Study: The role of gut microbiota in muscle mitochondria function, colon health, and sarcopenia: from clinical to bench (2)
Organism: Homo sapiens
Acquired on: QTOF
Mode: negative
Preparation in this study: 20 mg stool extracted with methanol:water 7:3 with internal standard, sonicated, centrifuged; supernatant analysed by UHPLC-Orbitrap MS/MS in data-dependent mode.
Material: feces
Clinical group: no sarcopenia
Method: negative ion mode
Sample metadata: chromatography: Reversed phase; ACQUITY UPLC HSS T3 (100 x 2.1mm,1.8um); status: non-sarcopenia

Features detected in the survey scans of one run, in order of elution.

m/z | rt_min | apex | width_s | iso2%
866.929 | 12.17 | 5.4e2 | 2 | -
568.926 | 12.17 | 5.0e2 | 4 | -
396.957 | 12.17 | 4.7e2 | 4 | -
792.941 | 12.17 | 4.5e2 | 3 | -
982.901 | 12.17 | 4.1e2 | 2 | -
428.963 | 12.17 | 4.1e2 | 4 | -
649.201 | 12.17 | 3.5e2 | 2 | -
808.922 | 12.17 | 2.9e2 | 2 | -
414.929 | 12.18 | 7.9e2 | 5 | -
377.966 | 12.18 | 7.7e2 | 9 | -
175.962 | 12.18 | 7.3e2 | 7 | -
650.931 | 12.18 | 4.4e2 | 4 | -
570.921 | 12.18 | 4.2e2 | 3 | -
652.924 | 12.18 | 3.5e2 | 3 | -
728.908 | 12.18 | 3.0e2 | 2 | -
651.198 | 12.18 | 2.8e2 | 2 | -
238.969 | 12.19 | 8.6e2 | 6 | -
370.919 | 12.19 | 6.4e2 | 6 | -
388.888 | 12.19 | 6.3e2 | 6 | -
386.892 | 12.19 | 6.0e2 | 5 | -
413.912 | 12.19 | 5.6e2 | 6 | -
350.947 | 12.19 | 4.9e2 | 12 | -
129.024 | 12.19 | 4.5e2 | 8 | -
634.951 | 12.19 | 4.0e2 | 3 | -
476.964 | 12.19 | 4.0e2 | 5 | -
177.958 | 12.19 | 4.0e2 | 4 | -
190.984 | 12.19 | 4.0e2 | 4 | -
240.968 | 12.19 | 3.2e2 | 3 | -
510.906 | 12.19 | 3.1e2 | 3 | -
237.950 | 12.20 | 1.2e3 | 8 | -
474.967 | 12.20 | 9.1e2 | 7 | -
368.922 | 12.20 | 8.3e2 | 6 | -
239.945 | 12.20 | 4.7e2 | 7 | -
415.907 | 12.20 | 4.3e2 | 6 | -
202.986 | 12.20 | 3.6e2 | 6 | -
107.928 | 12.20 | 3.0e2 | 3 | -
389.967 | 12.20 | 2.7e2 | 2 | -
316.978 | 12.20 | 4.3e2 | 8 | -
263.035 | 12.20 | 4.2e2 | 5 | -
346.878 | 12.20 | 3.2e2 | 3 | -
344.882 | 12.20 | 2.7e2 | 4 | -
212.927 | 12.21 | 9.5e2 | 9 | -
231.978 | 12.21 | 5.6e2 | 5 | -
390.883 | 12.21 | 3.4e2 | 3 | -
379.961 | 12.22 | 7.9e2 | 9 | -
274.917 | 12.22 | 6.6e2 | 13 | -
372.886 | 12.22 | 5.4e2 | 10 | -
221.025 | 12.22 | 3.3e2 | 5 | -
270.974 | 12.23 | 9.4e2 | 12 | -
255.232 | 12.23 | 6.9e2 | 11 | -
151.918 | 12.23 | 3.7e2 | 5 | -
352.917 | 12.24 | 8.2e2 | 10 | -
176.986 | 12.25 | 7.2e2 | 13 | -
381.957 | 12.25 | 4.5e2 | 8 | -
370.890 | 12.25 | 4.3e2 | 7 | -
493.293 | 12.25 | 2.8e2 | 8 | -
204.000 | 12.25 | 8.6e2 | 10 | -
214.896 | 12.25 | 5.3e2 | 10 | -
346.011 | 12.25 | 3.8e2 | 5 | -
103.977 | 12.26 | 5.8e2 | 6 | -
188.882 | 12.27 | 5.2e2 | 8 | -
215.901 | 12.27 | 4.0e2 | 6 | -
143.991 | 12.27 | 3.4e2 | 5 | -
212.901 | 12.28 | 5.7e2 | 6 | -
190.979 | 12.28 | 5.4e2 | 7 | -
129.870 | 12.28 | 5.1e2 | 7 | -
232.871 | 12.28 | 2.9e2 | 7 | -
240.924 | 12.29 | 1.0e3 | 5 | -
61.989 | 12.29 | 9.3e2 | 9 | -
213.906 | 12.29 | 5.2e2 | 6 | -
178.951 | 12.29 | 4.1e2 | 13 | -
186.886 | 12.30 | 5.8e2 | 7 | -
148.968 | 12.30 | 5.5e2 | 10 | -
276.930 | 12.30 | 4.9e2 | 6 | -
127.873 | 12.30 | 5.4e2 | 12 | -
159.940 | 12.30 | 4.3e2 | 7 | -
242.919 | 12.30 | 3.6e2 | 4 | -
150.938 | 12.31 | 4.7e2 | 9 | -
201.957 | 12.32 | 7.2e2 | 5 | -
141.937 | 12.32 | 4.6e2 | 4 | -
206.975 | 12.32 | 4.4e2 | 5 | -
194.956 | 12.33 | 9.9e2 | 9 | -
170.833 | 12.33 | 5.2e2 | 3 | -
768.861 | 12.33 | 3.0e2 | 5 | -
189.861 | 12.34 | 1.1e3 | 3 | -
191.858 | 12.34 | 9.1e2 | 4 | -
216.880 | 12.34 | 7.5e2 | 3 | -
147.861 | 12.34 | 5.8e2 | 2 | -
218.876 | 12.34 | 5.7e2 | 3 | -
170.908 | 12.34 | 4.8e2 | 5 | -
168.834 | 12.34 | 4.5e2 | 4 | -
981.015 | 12.34 | 4.0e2 | 15 | -
193.854 | 12.34 | 3.0e2 | 2 | -
160.936 | 12.34 | 2.8e2 | 3 | -
145.865 | 12.35 | 1.2e3 | 3 | -
177.913 | 12.35 | 8.5e2 | 4 | -
135.895 | 12.35 | 5.2e2 | 14 | -
179.910 | 12.35 | 3.4e2 | 2 | -
132.867 | 12.35 | 3.2e2 | 2 | -
259.816 | 12.35 | 8.5e2 | 16 | -
134.868 | 12.35 | 6.6e2 | 2 | -
166.835 | 12.36 | 8.7e2 | 6 | -
955.969 | 12.36 | 8.3e2 | 6 | -
170.911 | 12.36 | 6.1e2 | 3 | -
94.981 | 12.36 | 4.9e2 | 4 | -
182.930 | 12.36 | 4.6e2 | 8 | -
110.984 | 12.36 | 3.3e2 | 8 | -
168.913 | 12.37 | 8.9e2 | 8 | -
92.929 | 12.37 | 7.7e2 | 3 | -
171.889 | 12.37 | 7.5e2 | 5 | -
146.866 | 12.37 | 5.7e2 | 2 | -
157.863 | 12.37 | 4.7e2 | 13 | -
193.815 | 12.38 | 1.2e3 | 21 | -
190.852 | 12.38 | 9.8e2 | 6 | -
198.808 | 12.38 | 6.1e2 | 19 | -
173.886 | 12.38 | 4.5e2 | 6 | -
97.931 | 12.39 | 7.9e2 | 14 | -
172.881 | 12.39 | 7.1e2 | 12 | -
279.767 | 12.39 | 3.1e2 | 3 | -
216.853 | 12.40 | 8.6e2 | 9 | -
241.793 | 12.40 | 7.3e2 | 12 | -
243.791 | 12.40 | 5.6e2 | 13 | -
196.811 | 12.40 | 4.9e2 | 5 | -
217.855 | 12.40 | 4.1e2 | 3 | -
208.825 | 12.40 | 3.7e2 | 9 | -
154.906 | 12.40 | 3.0e2 | 2 | -
202.941 | 12.40 | 3.4e2 | 5 | -
297.733 | 12.40 | 2.8e2 | 2 | -
115.921 | 12.41 | 5.3e2 | 11 | -
134.867 | 12.41 | 5.3e2 | 16 | -
222.952 | 12.42 | 1.2e3 | 15 | -
150.938 | 12.42 | 3.4e2 | 9 | -
253.844 | 12.42 | 3.2e2 | 7 | -
245.895 | 12.43 | 1.2e3 | 3 | -
217.869 | 12.43 | 4.9e2 | 12 | -
179.910 | 12.43 | 4.2e2 | 6 | -
232.874 | 12.44 | 3.9e2 | 7 | -
201.834 | 12.45 | 4.4e2 | 8 | -
148.967 | 12.45 | 4.3e2 | 14 | -
141.017 | 12.45 | 7.1e2 | 13 | -
141.937 | 12.46 | 3.4e2 | 5 | -
201.905 | 12.48 | 3.6e2 | 13 | -
217.865 | 12.50 | 3.6e2 | 8 | -
196.811 | 12.52 | 4.1e2 | 11 | -
983.990 | 12.52 | 3.8e2 | 37 | -
119.947 | 12.53 | 4.6e2 | 22 | -
363.942 | 12.53 | 3.1e2 | 5 | -
981.015 | 12.54 | 3.2e2 | 10 | -
223.848 | 12.55 | 7.6e2 | 13 | -
132.867 | 12.55 | 3.1e2 | 9 | -
268.953 | 12.55 | 3.1e2 | 8 | -
200.904 | 12.56 | 4.4e2 | 15 | -
146.966 | 12.57 | 1.2e3 | 16 | -
179.841 | 12.58 | 7.2e2 | 13 | -
255.232 | 12.59 | 3.0e2 | 5 | -
125.874 | 12.59 | 7.4e2 | 10 | -
173.886 | 12.59 | 3.1e2 | 6 | -
198.907 | 12.60 | 1.1e3 | 17 | -
177.845 | 12.61 | 7.5e2 | 14 | -
255.860 | 12.62 | 3.4e2 | 9 | -
122.894 | 12.63 | 5.8e2 | 13 | -
181.938 | 12.65 | 4.0e2 | 2 | -
200.945 | 12.66 | 4.0e2 | 22 | -
257.924 | 12.68 | 5.0e2 | 23 | -
226.825 | 12.68 | 2.9e2 | 3 | -
113.989 | 12.69 | 4.4e2 | 12 | -
101.925 | 12.69 | 3.7e2 | 13 | -
212.903 | 12.69 | 3.3e2 | 5 | -
196.885 | 12.71 | 6.6e2 | 11 | -
234.869 | 12.71 | 3.0e2 | 2 | -
238.889 | 12.72 | 8.8e2 | 21 | -
314.874 | 12.72 | 6.0e2 | 17 | -
384.760 | 12.72 | 4.3e2 | 22 | -
488.738 | 12.72 | 4.3e2 | 14 | -
243.845 | 12.73 | 6.8e2 | 16 | -
259.838 | 12.74 | 5.2e2 | 3 | -
390.772 | 12.74 | 4.5e2 | 19 | -
195.878 | 12.74 | 3.5e2 | 10 | -
179.882 | 12.75 | 1.0e3 | 19 | -
150.938 | 12.75 | 6.8e2 | 25 | -
374.805 | 12.75 | 5.6e2 | 27 | -
115.921 | 12.75 | 5.6e2 | 15 | -
152.918 | 12.75 | 5.3e2 | 22 | -
450.789 | 12.75 | 5.1e2 | 17 | -
368.789 | 12.76 | 6.8e2 | 16 | -
503.702 | 12.76 | 5.5e2 | 17 | -
87.926 | 12.76 | 4.6e2 | 29 | -
118.942 | 12.76 | 3.9e2 | 15 | -
250.847 | 12.76 | 3.8e2 | 12 | -
271.835 | 12.76 | 3.8e2 | 14 | -
163.888 | 12.76 | 3.3e2 | 4 | -
352.823 | 12.77 | 1.0e3 | 21 | -
270.829 | 12.77 | 8.7e2 | 28 | -
272.828 | 12.77 | 3.4e2 | 20 | -
209.902 | 12.77 | 3.1e2 | 6 | -
80.957 | 12.77 | 2.7e2 | 6 | -
178.952 | 12.78 | 1.2e3 | 25 | -
472.770 | 12.78 | 3.0e2 | 11 | -
218.886 | 12.79 | 5.1e2 | 18 | -
218.905 | 12.79 | 4.6e2 | 18 | -
265.919 | 12.79 | 3.8e2 | 15 | -
245.843 | 12.79 | 3.6e2 | 9 | -
181.937 | 12.79 | 3.4e2 | 6 | -
336.857 | 12.79 | 6.0e2 | 25 | -
249.838 | 12.79 | 4.0e2 | 6 | -
367.788 | 12.81 | 6.8e2 | 21 | -
183.877 | 12.82 | 4.9e2 | 46 | -
248.845 | 12.83 | 5.5e2 | 28 | -
287.831 | 12.83 | 4.8e2 | 23 | -
95.952 | 12.83 | 3.4e2 | 12 | -
332.837 | 12.84 | 3.7e2 | 4 | -
406.742 | 12.84 | 2.7e2 | 7 | -
196.925 | 12.86 | 4.0e2 | 17 | -
249.836 | 12.86 | 3.6e2 | 11 | -
1036.993 | 12.86 | 2.7e2 | 4 | -
157.863 | 12.86 | 2.7e2 | 4 | -
389.769 | 12.88 | 5.8e2 | 27 | -
199.761 | 12.88 | 3.4e2 | 5 | -
346.814 | 12.89 | 4.3e2 | 15 | -
405.827 | 12.89 | 3.4e2 | 10 | -
180.831 | 12.91 | 4.0e2 | 38 | -
245.861 | 12.94 | 4.8e2 | 7 | -
172.881 | 12.98 | 2.6e2 | 9 | -
346.815 | 12.99 | 3.5e2 | 5 | -
305.797 | 13.01 | 4.7e2 | 30 | -
212.900 | 13.01 | 3.4e2 | 6 | -
198.809 | 13.01 | 2.8e2 | 3 | -
329.841 | 13.02 | 5.8e2 | 30 | -
225.927 | 13.02 | 3.3e2 | 8 | -
1036.992 | 13.04 | 2.7e2 | 6 | -
113.989 | 13.06 | 3.4e2 | 6 | -
134.894 | 13.06 | 2.8e2 | 3 | -
201.890 | 13.07 | 4.8e2 | 4 | -
255.232 | 13.07 | 3.4e2 | 17 | -
189.858 | 13.07 | 3.1e2 | 5 | -
203.858 | 13.08 | 4.0e2 | 57 | -
221.825 | 13.09 | 5.0e2 | 2 | -
87.926 | 13.14 | 2.9e2 | 6 | -
232.975 | 13.14 | 2.6e2 | 4 | -
178.962 | 13.16 | 3.7e2 | 16 | -
214.880 | 13.17 | 3.4e2 | 4 | -
245.866 | 13.18 | 6.7e2 | 47 | -
955.968 | 13.20 | 2.7e2 | 3 | -
247.866 | 13.21 | 3.0e2 | 3 | -
276.932 | 13.23 | 3.1e2 | 4 | -
172.881 | 13.23 | 3.7e2 | 9 | -
514.893 | 13.26 | 3.1e2 | 14 | -
955.967 | 13.28 | 2.6e2 | 7 | -
119.947 | 13.29 | 2.7e2 | 5 | -
150.938 | 13.30 | 3.7e2 | 8 | -
87.926 | 13.30 | 3.4e2 | 21 | -
181.938 | 13.31 | 3.0e2 | 8 | -
238.889 | 13.33 | 2.9e2 | 5 | -
255.821 | 13.33 | 4.4e2 | 41 | -
172.881 | 13.33 | 2.9e2 | 8 | -
200.945 | 13.34 | 2.7e2 | 6 | -
305.797 | 13.37 | 3.5e2 | 7 | -
168.913 | 13.37 | 2.6e2 | 3 | -
393.892 | 13.38 | 2.9e2 | 6 | -
96.901 | 13.38 | 2.6e2 | 4 | -
157.863 | 13.44 | 4.2e2 | 42 | -
146.939 | 13.44 | 3.6e2 | 7 | -
168.913 | 13.45 | 3.0e2 | 4 | -
305.880 | 13.46 | 2.6e2 | 4 | -
183.877 | 13.47 | 4.0e2 | 30 | -
270.829 | 13.48 | 3.4e2 | 6 | -
267.941 | 13.49 | 3.1e2 | 4 | -
204.863 | 13.53 | 3.7e2 | 6 | -
146.938 | 13.55 | 2.9e2 | 2 | -
184.885 | 13.56 | 7.5e2 | 43 | -
139.873 | 13.57 | 3.0e2 | 3 | -
195.905 | 13.58 | 3.6e2 | 13 | -
149.918 | 13.61 | 3.3e2 | 3 | -
223.823 | 13.61 | 2.9e2 | 2 | -
124.891 | 13.63 | 3.9e2 | 40 | -
195.771 | 13.64 | 4.5e2 | 4 | -
267.940 | 13.66 | 3.4e2 | 11 | -
59.015 | 13.67 | 3.4e2 | 19 | -
117.929 | 13.67 | 3.1e2 | 6 | -
181.897 | 13.68 | 2.6e2 | 3 | -
150.938 | 13.68 | 3.6e2 | 6 | -
113.989 | 13.68 | 3.0e2 | 2 | -
195.905 | 13.70 | 2.9e2 | 5 | -
255.860 | 13.74 | 2.9e2 | 2 | -
216.877 | 13.75 | 2.7e2 | 8 | -
255.232 | 13.76 | 3.7e2 | 13 | -
232.874 | 13.78 | 3.1e2 | 9 | -
195.907 | 13.80 | 4.0e2 | 3 | -
181.938 | 13.80 | 3.2e2 | 6 | -
223.823 | 13.80 | 2.6e2 | 9 | -
139.873 | 13.81 | 3.1e2 | 6 | -
149.917 | 13.84 | 3.0e2 | 7 | -
117.929 | 13.87 | 2.8e2 | 5 | -
195.769 | 13.87 | 4.4e2 | 6 | -
267.937 | 13.87 | 3.9e2 | 18 | -
955.967 | 13.87 | 2.5e2 | 4 | -
115.041 | 13.87 | 2.2e2 | 4 | -
255.232 | 13.88 | 2.9e2 | 2 | -
217.861 | 13.89 | 3.1e2 | 5 | -
227.931 | 13.92 | 3.7e2 | 42 | -
181.938 | 13.92 | 3.0e2 | 3 | -
119.037 | 13.92 | 2.6e2 | 4 | -
232.874 | 13.92 | 3.5e2 | 5 | -
194.956 | 13.95 | 3.5e2 | 8 | -
